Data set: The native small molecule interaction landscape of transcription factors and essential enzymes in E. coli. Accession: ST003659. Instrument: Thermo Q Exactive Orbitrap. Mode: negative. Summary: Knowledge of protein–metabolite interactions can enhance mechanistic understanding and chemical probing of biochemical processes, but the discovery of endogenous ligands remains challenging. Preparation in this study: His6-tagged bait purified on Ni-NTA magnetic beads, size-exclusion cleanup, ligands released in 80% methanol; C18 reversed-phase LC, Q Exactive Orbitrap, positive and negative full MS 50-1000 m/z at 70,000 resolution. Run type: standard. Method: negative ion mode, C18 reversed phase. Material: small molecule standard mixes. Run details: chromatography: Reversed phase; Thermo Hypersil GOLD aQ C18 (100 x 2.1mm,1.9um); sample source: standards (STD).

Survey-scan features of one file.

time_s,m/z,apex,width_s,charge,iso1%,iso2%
446,368.361,1.6e5,16,-,-,-
448,397.332,2.6e5,25,1,30,-
448,577.519,1.5e5,17,1,40,-
451,311.295,1.5e6,14,1,23,2
453,337.311,1.2e5,13,-,-,-
454,381.373,5.1e5,21,1,28,-
454,637.589,3.0e5,16,1,45,-
455,327.308,7.3e5,110,1,22,-
455,521.493,2.2e5,17,1,38,-
458,411.347,1.3e5,67,1,28,-
472,549.525,5.6e5,22,1,41,-
476,409.405,4.3e5,24,1,30,-
479,425.363,1.7e5,34,1,28,-
482,278.924,1.4e5,127,-,-,-
483,339.326,4.9e5,22,1,24,-
486,563.540,1.3e5,27,1,41,-
487,550.873,1.4e5,104,-,-,-
490,423.420,3.4e5,31,1,34,-
503,356.940,3.1e5,127,-,-,-
504,353.342,2.5e5,28,1,26,-
504,592.575,1.3e5,31,-,-,-
507,591.571,2.9e5,31,-,-,-
509,220.965,3.3e5,124,-,-,-
510,288.953,3.7e5,133,-,-,-
510,492.915,2.9e5,109,-,-,-
510,176.983,1.7e5,142,-,-,-
510,482.886,1.5e5,111,-,-,-
510,628.890,1.2e5,100,-,-,-
513,414.899,1.2e5,119,-,-,-
514,451.451,2.3e5,35,-,-,-
515,394.102,1.2e5,114,-,-,-
522,424.927,3.0e5,124,-,-,-
522,560.902,2.5e5,107,-,-,-
524,581.526,4.9e5,8,1,40,-
524,465.467,1.9e5,39,1,38,-
524,827.589,1.5e5,6,1,55,-
526,367.358,5.9e5,29,1,27,-
527,510.880,1.9e5,140,-,-,-
536,841.604,3.7e5,7,1,50,13
545,381.373,2.5e5,44,1,30,-
547,633.618,1.5e5,41,-,-,-
571,609.557,7.9e5,9,1,41,9
571,599.528,1.7e5,10,1,43,37
